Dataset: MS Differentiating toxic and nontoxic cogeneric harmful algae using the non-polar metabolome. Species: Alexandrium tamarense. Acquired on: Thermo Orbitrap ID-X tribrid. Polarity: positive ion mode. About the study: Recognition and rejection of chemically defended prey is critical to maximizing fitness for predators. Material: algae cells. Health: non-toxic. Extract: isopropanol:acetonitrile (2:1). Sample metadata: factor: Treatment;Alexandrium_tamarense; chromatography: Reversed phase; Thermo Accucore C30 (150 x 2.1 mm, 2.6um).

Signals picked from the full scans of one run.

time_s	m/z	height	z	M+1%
130	531.802	1.1e6	2	74
130	535.321	1.1e6	1	36
130	852.478	1.0e6	1	56
130	544.385	1.0e6	-	-
130	523.795	9.3e5	2	74
130	634.453	7.9e5	1	32
130	403.284	7.8e5	1	40
130	704.452	6.9e5	1	43
130	769.536	4.9e5	1	63
130	698.484	4.6e5	1	42
130	690.437	4.3e5	1	46
130	664.361	4.1e5	-	-
130	868.509	3.7e5	-	-
130	571.342	3.2e5	-	-
130	537.811	2.7e6	2	62
130	488.794	2.6e6	2	80
130	487.795	2.6e6	2	55
130	790.589	1.8e6	1	47
130	880.509	1.2e6	1	47
130	859.449	1.1e6	1	38
130	882.525	1.1e6	1	37
130	481.786	1.1e6	2	80
130	692.473	1.0e6	1	43
130	1242.748	9.7e5	1	58
130	1220.767	8.6e5	1	68
130	758.520	7.7e5	1	56
130	978.542	4.7e5	1	63
130	312.363	4.5e5	-	-
130	595.342	4.0e5	-	-
130	374.378	3.9e5	-	-
131	637.305	2.8e6	1	32
131	746.563	2.4e6	1	40
131	538.810	1.9e6	2	77
131	642.458	1.9e6	1	45
131	792.505	9.5e5	1	55
131	1284.687	6.1e5	1	104
131	636.479	5.7e5	-	-
131	628.442	5.2e5	-	-
131	868.524	5.1e5	1	49
131	707.492	3.9e5	-	-
131	706.489	3.9e5	-	-
131	806.520	3.7e5	-	-
131	598.453	3.6e5	-	-
131	659.287	3.3e5	-	-
131	702.536	3.0e6	1	51
131	546.400	1.3e6	1	29
131	818.542	1.3e6	1	44
131	352.321	8.0e5	-	-
131	818.505	7.5e5	-	-
131	530.405	6.8e5	-	-
131	832.557	6.4e5	-	-
131	934.604	6.0e5	-	-
131	554.426	5.9e5	1	49
131	510.364	5.6e5	-	-
131	836.552	5.2e5	-	-
131	420.332	4.4e5	-	-
131	644.438	4.1e5	-	-
131	863.571	3.9e5	-	-
131	663.465	3.6e5	-	-
131	710.395	3.5e5	-	-
132	967.503	1.1e6	1	60
132	353.389	1.1e6	1	26
132	435.395	8.4e5	-	-
132	968.555	5.6e5	1	56
132	878.563	5.5e5	-	-
132	601.425	5.0e5	-	-
132	674.463	4.6e5	-	-
132	950.599	4.1e5	-	-
132	850.568	3.4e5	-	-
133	640.204	2.0e6	1	34
133	788.531	1.2e6	1	52
133	623.178	1.0e6	1	47
133	615.405	9.6e5	-	-
133	880.593	8.4e5	-	-
133	523.374	8.0e5	1	29
133	985.513	5.3e5	1	66
133	889.612	5.0e5	1	68
133	844.557	4.7e5	1	66
133	289.274	4.6e5	-	-
133	619.439	4.5e5	-	-
133	311.258	4.3e5	-	-
133	609.198	4.1e5	-	-
133	665.500	3.9e5	-	-
133	898.568	3.4e5	-	-
133	513.358	3.3e5	-	-
133	1007.631	3.2e5	-	-
133	820.557	1.4e6	1	51
133	369.384	1.3e6	1	29
133	918.573	1.3e6	1	56
133	804.562	9.9e5	-	-
133	862.568	7.7e5	-	-
133	834.573	5.8e5	-	-
133	433.274	5.4e5	-	-
133	575.413	4.0e5	-	-
133	576.426	3.7e5	-	-
133	742.510	3.6e5	-	-
133	929.618	3.5e5	-	-
134	969.518	1.1e6	1	59
134	822.467	7.5e5	1	29
134	928.563	6.3e5	1	59
134	876.583	5.4e5	1	52
134	355.368	3.7e5	-	-
134	788.567	2.6e6	1	53
134	914.599	1.3e6	1	63
134	430.389	1.2e6	1	35
134	666.458	1.0e6	1	33
134	896.625	8.2e5	1	57
134	664.418	6.7e5	1	59
134	894.573	6.4e5	1	47
134	531.387	6.2e5	1	33
134	510.436	4.1e5	-	-
134	694.521	3.9e5	-	-
134	597.394	3.3e5	-	-
134	344.316	3.3e5	-	-
135	800.494	1.6e6	-	-
135	794.503	1.3e6	1	44
135	736.500	6.5e5	1	54
135	796.534	4.3e5	-	-
135	864.514	4.3e5	1	69
135	847.487	3.8e5	1	67
135	980.709	3.4e5	-	-
135	656.495	3.4e5	-	-
135	684.267	3.2e5	-	-
135	882.609	3.1e6	1	61
135	868.557	3.0e6	1	67
135	694.489	1.8e6	1	41
135	487.361	1.6e6	1	20
135	882.573	1.4e6	1	56
135	821.445	9.7e5	1	50
135	537.149	8.2e5	1	38
135	736.479	6.7e5	1	54
135	816.562	5.8e5	-	-
135	936.683	5.7e5	1	47
135	607.183	4.2e5	1	38
135	713.481	4.0e5	2	83
135	866.599	3.9e5	1	69
135	519.139	3.6e5	-	-
135	735.494	3.2e5	-	-
136	803.434	3.0e6	1	50
136	798.479	2.8e6	1	48
136	892.555	2.7e6	1	57
136	371.101	2.6e6	1	11
136	816.490	2.6e6	1	46
136	443.334	2.1e6	1	20
136	802.547	2.1e6	1	49
136	582.207	1.9e6	1	30
136	377.326	1.3e6	-	-
136	770.542	9.0e5	1	45
136	906.570	8.3e5	1	60
136	421.352	7.8e5	-	-
136	892.657	7.8e5	1	50
136	466.410	7.6e5	-	-
136	765.458	7.2e5	1	47
136	691.467	6.1e5	2	61
136	372.101	5.8e5	-	-
136	848.588	5.7e5	-	-
136	669.454	5.6e5	2	85
136	641.144	4.9e5	-	-
136	928.615	4.7e5	-	-
136	781.452	4.6e5	1	47
136	612.468	4.6e5	-	-
136	719.212	4.1e5	-	-
136	1345.816	3.8e5	1	95
136	696.505	3.4e5	-	-
136	603.405	3.3e5	-	-
136	782.484	3.2e5	-	-
136	848.631	1.2e6	1	45
136	422.384	1.1e6	-	-
136	636.447	1.1e6	1	32
136	797.568	1.1e6	1	49
136	399.308	9.2e5	1	20
136	676.500	7.1e5	1	32
136	378.330	5.7e5	-	-
136	464.431	4.6e5	-	-
136	932.573	4.6e5	1	47
136	723.542	4.5e5	-	-
136	846.552	4.4e5	1	53
136	935.607	4.1e5	-	-
136	954.586	3.5e5	1	65
137	804.605	1.9e6	1	43
137	786.552	1.5e6	1	49
137	862.604	6.7e5	-	-
137	647.441	6.5e5	2	58
137	926.635	6.3e5	1	54
137	832.536	5.4e5	1	61
137	568.442	4.4e5	-	-
137	550.875	3.9e5	2	60
138	760.578	2.6e6	1	38
138	783.552	1.9e6	1	61
138	625.428	9.4e5	2	38
138	370.332	7.1e5	-	-
138	603.415	6.5e5	2	99
138	732.505	4.8e5	1	44
138	289.216	4.5e5	-	-
138	784.500	4.3e5	-	-
138	570.379	3.7e5	-	-
138	882.524	3.1e6	-	-
138	333.300	2.9e6	1	19
138	350.327	2.4e6	1	22
138	682.489	1.2e6	1	30
